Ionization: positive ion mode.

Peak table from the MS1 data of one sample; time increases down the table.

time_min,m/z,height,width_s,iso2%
11.39,184.984,3.2e1,8,-
11.39,128.950,3.1e1,4,-
11.40,154.996,2.2e1,4,-
11.41,186.966,3.8e1,3,-
11.42,111.521,3.9e1,41,-
11.43,165.986,1.2e1,7,-
11.44,128.953,2.9e1,5,-
11.45,145.953,1.8e1,3,-
11.47,112.959,1.4e1,3,-
11.47,223.987,8.1e0,5,-
11.48,101.070,1.0e1,5,-
11.49,460.277,1.3e1,4,-
11.49,534.228,8.1e0,3,-
11.50,111.985,1.5e1,6,-
11.50,229.047,1.1e1,5,-
11.50,185.988,8.1e0,7,-
11.51,139.991,4.5e1,22,-
11.51,184.987,3.3e1,5,-
11.51,112.520,1.5e1,4,-
11.51,505.261,1.5e1,7,-
11.51,158.002,1.4e1,7,-
11.51,117.965,1.2e1,12,-
11.52,469.242,4.7e1,6,-
11.52,527.251,1.7e1,5,-
11.53,334.244,1.4e1,8,-
11.53,201.009,1.1e1,13,-
11.53,560.193,1.0e1,3,-
11.53,142.996,1.0e1,4,-
11.53,333.245,5.6e1,8,-
11.53,143.962,3.4e1,7,-
11.53,112.962,1.5e1,3,-
11.53,101.074,1.0e1,6,-
11.53,114.972,7.1e0,4,-
11.54,619.258,1.1e1,6,-
11.54,138.996,7.1e0,4,-
11.55,186.965,3.8e1,7,-
11.55,507.282,2.6e1,6,-
11.55,542.337,1.2e1,6,-
11.57,241.890,2.2e1,5,-
11.59,112.517,2.2e1,16,-
11.60,115.965,3.4e1,9,-
11.60,128.956,2.9e1,11,-
11.60,113.015,2.2e1,31,-
11.62,115.967,2.4e1,6,-
11.62,532.346,2.2e1,4,-
11.62,632.203,8.1e0,5,-
11.63,579.290,4.3e1,5,-
11.63,537.309,3.2e1,6,-
11.63,140.996,2.1e1,7,-
11.63,515.330,8.1e0,4,-
11.64,101.505,7.7e0,5,-
11.64,158.003,9.1e0,5,-
11.65,143.964,4.0e1,6,-
11.68,139.989,5.2e1,11,-
11.68,111.524,3.1e1,6,-
11.68,102.090,1.1e1,6,-
11.69,110.519,8.1e0,13,-
11.71,115.967,3.0e1,10,-
11.71,165.990,1.8e1,4,-
11.72,141.002,2.5e1,5,-
11.73,598.307,1.0e1,6,-
11.74,184.985,3.6e1,9,-
11.74,337.277,3.2e1,5,-
11.74,130.967,2.6e1,24,-
11.75,158.010,1.1e1,4,-
11.75,125.969,1.0e1,3,-
11.76,579.290,1.0e1,5,-
11.77,144.988,1.0e1,7,-
11.77,101.078,9.1e0,4,-
11.78,241.889,1.9e1,3,-
11.78,597.295,1.1e1,3,-
11.78,108.961,7.1e0,3,-
11.79,140.954,7.1e0,4,-
11.80,113.966,5.4e1,41,-
11.80,522.289,4.1e1,6,-
11.80,187.967,7.1e0,3,-
11.81,184.989,3.7e1,10,-
11.82,101.508,9.1e0,7,-
11.83,186.968,4.7e1,6,-
11.84,114.970,7.1e0,6,-
11.85,100.013,1.7e1,7,-
11.85,102.090,1.2e1,5,-
11.85,704.536,9.1e0,3,-
11.85,108.967,8.1e0,3,-
11.85,161.973,7.1e0,4,-
11.86,143.965,3.3e1,5,-
11.86,115.971,2.8e1,5,-
11.86,145.958,1.3e1,4,-
11.87,182.979,2.8e1,6,-
11.87,140.997,2.6e1,5,-
11.87,223.988,1.1e1,5,-
11.88,496.339,5.3e1,4,-
11.89,110.019,5.0e1,260,-
11.89,137.970,1.7e1,2,-
11.89,158.009,8.1e0,5,-
11.91,128.953,2.9e1,20,-
11.91,704.515,1.9e1,4,-
11.91,705.541,1.1e1,5,-
11.91,185.995,7.1e0,5,-
11.91,241.890,2.6e1,11,-
11.91,112.956,1.0e1,5,-
11.92,100.960,8.7e0,5,-
11.93,115.965,2.9e1,18,-
11.93,130.968,2.8e1,7,-
11.93,660.488,1.9e1,3,-
11.93,114.018,7.6e0,5,-
11.95,507.271,1.6e1,5,-
11.95,223.990,1.4e1,4,-
11.95,139.019,8.8e0,3,-
11.96,616.466,2.7e1,6,-
11.97,117.960,1.2e1,9,-
11.97,101.012,8.1e0,6,-
11.98,573.441,1.8e1,6,-
11.99,184.987,4.3e1,15,-
11.99,242.889,9.1e0,5,-
12.00,111.522,3.5e1,9,-
12.00,159.965,1.5e1,6,-
12.00,503.361,8.1e0,3,-
12.01,145.957,2.1e1,11,-
12.02,411.345,1.6e1,3,-
12.02,433.241,1.0e1,3,-
12.02,140.996,2.5e1,8,-
12.02,511.388,2.2e1,3,-
12.02,322.293,1.8e1,4,-
12.03,186.969,3.8e1,6,-
12.03,467.360,3.5e1,5,-
12.03,498.400,3.1e1,7,-
12.03,459.331,1.8e1,6,-
12.03,437.358,1.2e1,5,-
12.03,102.095,9.8e0,5,-
12.04,489.344,5.1e1,4,-
12.04,505.314,1.1e1,5,-
12.05,454.383,4.5e1,6,-
12.05,223.995,1.4e1,3,-
12.06,292.265,1.1e1,4,-
12.07,468.395,5.6e1,5,-
12.07,291.257,4.7e1,4,-
12.07,155.000,2.6e1,4,-
12.07,469.404,1.5e1,5,-
12.07,353.319,7.1e0,5,-
12.08,402.290,3.8e1,6,-
12.08,441.371,3.5e1,6,-
12.11,112.967,1.4e1,5,-
12.11,101.009,1.0e1,5,-
12.12,143.961,3.8e1,34,-
12.12,117.966,1.5e1,9,-
12.13,130.966,1.7e1,6,-
12.13,394.352,2.4e1,7,-
12.13,146.973,7.1e0,4,-
12.14,111.520,4.1e1,11,-
12.14,579.299,1.6e1,3,-
12.16,165.983,1.1e1,7,-
12.16,102.093,9.1e0,3,-
12.17,277.186,5.1e1,4,-
12.17,115.964,3.2e1,4,-
12.17,349.293,2.9e1,8,-
12.17,154.995,2.8e1,5,-
12.17,142.991,1.4e1,8,-
12.17,163.994,8.1e0,7,-
12.18,241.885,2.5e1,5,-
12.18,357.270,1.1e1,3,-
12.19,100.013,1.3e1,5,-
12.19,380.336,2.3e1,3,-
12.19,366.328,1.3e1,5,-
12.19,245.882,8.1e0,4,-
12.20,145.955,1.9e1,5,-
12.20,185.985,7.5e0,4,-
12.21,117.960,1.3e1,6,-
12.22,532.387,2.0e1,3,-
12.22,101.072,1.5e1,4,-
12.22,101.509,9.4e0,4,-
12.22,101.014,8.7e0,8,-
12.22,114.016,8.1e0,6,-
12.22,160.980,7.1e0,4,-
12.23,458.351,8.1e0,5,-
12.24,141.000,2.2e1,6,-
12.24,349.300,2.0e1,7,-
12.24,137.968,1.3e1,5,-
12.24,185.992,7.1e0,5,-
12.24,523.362,1.9e1,5,-
12.25,371.289,2.5e1,4,-
12.25,158.003,1.1e1,5,-
12.26,182.966,2.3e1,4,-
12.26,579.304,1.6e1,3,-
12.26,401.308,9.1e0,2,-
12.27,184.988,3.3e1,5,-
12.29,440.355,7.1e0,7,-
12.30,327.250,1.1e1,6,-
12.30,110.522,8.3e0,3,-
12.30,125.970,1.1e1,6,-
12.30,144.985,1.1e1,5,-
12.32,100.964,8.1e0,5,-
12.33,101.070,1.6e1,4,-
12.33,140.957,9.4e0,3,-
12.34,165.995,1.7e1,5,-
12.34,454.385,8.4e0,4,-
12.34,101.505,8.1e0,5,-
12.35,141.963,5.6e1,4,-
12.35,178.991,9.1e0,3,-
12.36,139.991,5.8e1,39,-
12.36,156.986,1.3e1,4,-
12.37,113.966,4.4e1,13,-
12.37,245.885,1.0e1,7,-
12.38,184.991,4.5e1,4,-
12.38,145.957,2.3e1,5,-
12.38,156.995,1.4e1,4,-
12.39,143.965,4.1e1,3,-
12.39,182.970,3.1e1,5,-
12.40,153.960,1.3e1,3,-
12.40,321.192,1.0e1,3,-
12.40,163.987,7.1e0,6,-
12.41,117.964,1.6e1,6,-
12.41,137.970,1.5e1,4,-
12.41,101.508,1.1e1,3,-
12.41,394.356,9.7e0,6,-
12.41,130.968,1.8e1,7,-
12.41,144.982,1.1e1,4,-
12.43,115.968,3.3e1,25,-
12.43,128.953,2.6e1,6,-
12.44,165.989,1.5e1,4,-
12.45,141.961,5.1e1,3,-
12.46,186.970,3.5e1,4,-
12.47,182.971,3.1e1,3,-
12.48,114.016,1.3e1,11,-
12.48,156.995,9.6e0,5,-
12.49,184.988,4.5e1,11,-
12.49,112.519,2.6e1,36,-
12.49,380.343,1.0e1,3,-
12.49,145.966,9.1e0,5,-
12.51,112.964,1.2e1,12,-
12.52,130.970,1.7e1,2,-
12.52,100.010,1.5e1,5,-
12.52,149.020,1.0e1,4,-
12.52,145.960,2.0e1,7,-
12.53,154.967,1.3e1,11,-
12.53,101.512,9.1e0,5,-
12.54,141.961,4.8e1,3,-
12.54,241.886,2.9e1,4,-
12.54,556.445,1.5e1,5,-
12.54,137.968,1.3e1,4,-
12.56,182.977,3.6e1,5,-
12.56,223.989,1.6e1,10,-
12.57,512.422,1.8e1,10,-
12.57,142.993,1.5e1,11,-
12.57,115.966,3.6e1,4,-
12.57,256.926,8.1e0,4,-
12.58,143.965,4.1e1,7,-
12.58,117.967,1.6e1,4,-
12.58,130.965,1.2e1,9,-
12.59,149.025,3.2e1,6,-
12.59,125.965,9.3e0,3,-
12.60,128.952,1.6e1,4,-
12.63,112.969,8.6e0,12,-
12.63,201.003,7.1e0,5,-
12.64,468.402,2.7e1,3,-
12.64,110.520,1.0e1,4,-
12.66,182.971,3.4e1,3,-
12.66,112.516,2.7e1,5,-
12.66,138.986,9.1e0,3,-
12.67,100.014,1.6e1,14,-
12.67,114.014,1.0e1,7,-
12.68,243.892,2.5e1,5,-
12.68,429.321,2.4e1,6,-
12.69,158.967,4.4e1,5,-
12.69,117.963,1.2e1,4,-
12.70,101.510,1.3e1,5,-
12.70,401.289,9.1e0,2,-
12.72,452.388,1.5e1,6,-
12.72,117.959,1.4e1,4,-
12.72,124.956,8.1e0,5,-
12.72,600.470,8.1e0,3,-
12.72,139.024,7.1e0,4,-
12.73,115.968,3.5e1,30,-
12.73,158.005,1.3e1,4,-
12.73,114.018,1.0e1,6,-
12.74,158.962,4.5e1,18,-
12.74,407.347,1.8e1,4,-
12.75,145.956,1.8e1,3,-
12.75,125.964,1.3e1,5,-
12.76,258.903,1.2e1,3,-
12.77,138.978,1.2e1,4,-
12.79,430.329,1.4e1,3,-
12.79,186.973,4.1e1,6,-
12.79,112.516,2.4e1,5,-
12.79,438.381,1.1e1,9,-
12.80,182.968,3.3e1,3,-
12.80,117.962,1.6e1,3,-
12.80,140.956,1.1e1,4,-
12.80,256.925,9.1e0,4,-
12.80,425.351,8.1e0,3,-
12.81,284.919,1.5e1,4,-
12.81,178.997,9.3e0,5,-
12.81,163.998,7.1e0,4,-
12.81,159.966,7.1e0,3,-
12.82,243.888,2.6e1,10,-
12.82,153.973,7.1e0,6,-
12.83,113.965,4.1e1,15,-
12.84,429.326,2.9e1,7,-
12.84,128.954,1.7e1,7,-
12.84,223.984,1.6e1,3,-
12.84,149.951,8.3e0,5,-
12.84,100.960,9.1e0,5,-
12.85,126.970,8.0e0,4,-
12.86,113.014,2.8e1,7,-
12.86,101.073,1.2e1,4,-
12.87,363.311,1.8e1,5,-
12.88,156.989,1.3e1,6,-
12.89,117.960,1.2e1,3,-
12.89,102.091,1.1e1,2,-
12.89,167.992,8.1e0,6,-
12.90,137.972,1.4e1,5,-
12.90,512.428,1.1e1,3,-
12.91,241.891,2.6e1,7,-
12.91,195.992,1.1e1,3,-
12.92,385.297,3.3e1,7,-
12.93,468.393,1.5e1,4,-
12.94,512.412,1.1e1,4,-
12.95,165.988,1.8e1,8,-
12.95,256.925,9.1e0,5,-
12.95,140.995,3.8e1,8,-
12.95,117.963,1.7e1,8,-
12.95,144.984,1.6e1,9,-
12.95,101.508,1.2e1,17,-
12.95,138.974,8.1e0,5,-
12.97,143.963,5.5e1,42,-
12.97,337.278,4.7e1,5,-
12.97,340.356,1.4e1,7,-
12.98,363.319,1.7e1,7,-
12.98,114.015,8.1e0,6,-
12.99,161.975,7.1e0,5,-
13.00,284.916,1.5e1,4,-
13.00,491.281,1.0e1,5,-
13.00,386.293,7.1e0,7,-
13.01,145.960,2.3e1,4,-
13.01,158.966,3.7e1,8,-
13.01,182.968,3.2e1,11,-
13.01,124.965,8.1e0,9,-
13.02,112.519,3.6e1,40,-
13.04,182.187,8.1e0,9,-
13.05,138.977,1.1e1,9,-
13.05,258.903,8.1e0,5,-
13.06,113.966,3.9e1,29,-
13.06,350.321,1.0e1,3,-
13.06,241.892,3.0e1,7,-
13.07,137.967,1.4e1,8,-
13.07,201.014,7.1e0,7,-
13.08,468.397,1.0e1,6,-
13.09,165.994,1.8e1,5,-
13.10,165.988,2.1e1,4,-
13.10,125.971,1.1e1,6,-
13.11,141.985,3.9e1,5,-
13.11,256.917,1.5e1,9,-
13.11,614.492,8.1e0,4,-
13.12,145.952,2.0e1,11,-
13.12,101.011,1.1e1,3,-
13.12,115.966,3.8e1,17,-
13.13,243.890,3.7e1,7,-
13.13,130.968,1.4e1,12,-
13.15,146.988,9.1e0,4,-
13.15,113.517,7.1e0,4,-
13.16,143.965,4.7e1,3,-
13.17,340.372,1.4e1,5,-
13.17,110.020,3.2e1,13,-
13.18,158.961,2.6e1,6,-
13.18,156.988,1.7e1,6,-
13.20,241.887,3.1e1,4,-
13.20,102.090,1.0e1,3,-
13.20,114.019,9.1e0,11,-
13.21,184.990,5.1e1,7,-
13.23,141.959,4.2e1,13,-
13.23,100.013,2.0e1,32,-
13.23,130.972,7.1e0,4,-
13.24,140.994,3.6e1,9,-
13.24,145.959,2.7e1,4,-
13.24,101.011,1.2e1,10,-
13.28,570.479,8.1e0,7,-
13.28,102.128,8.1e0,6,-
13.29,101.071,1.3e1,9,-
13.29,111.980,8.3e0,4,-
13.29,149.028,8.1e0,4,-
13.30,144.983,1.3e1,6,-
13.31,184.986,4.4e1,5,-
13.31,140.999,3.4e1,6,-
13.31,158.964,2.7e1,4,-
13.32,241.885,2.6e1,6,-
13.33,156.995,1.9e1,3,-
13.33,101.509,1.6e1,18,-
13.33,101.968,9.1e0,4,-
13.34,140.995,4.2e1,4,-
13.34,337.274,2.5e1,7,-
13.34,128.961,1.1e1,5,-
13.34,147.958,8.1e0,4,-
13.35,241.890,2.8e1,8,-
13.35,165.992,1.5e1,3,-
13.36,243.888,4.1e1,6,-
13.36,158.968,3.0e1,8,-
13.36,182.965,3.0e1,3,-
13.36,258.899,1.1e1,6,-
13.36,182.194,1.0e1,6,-
13.36,101.009,1.0e1,6,-
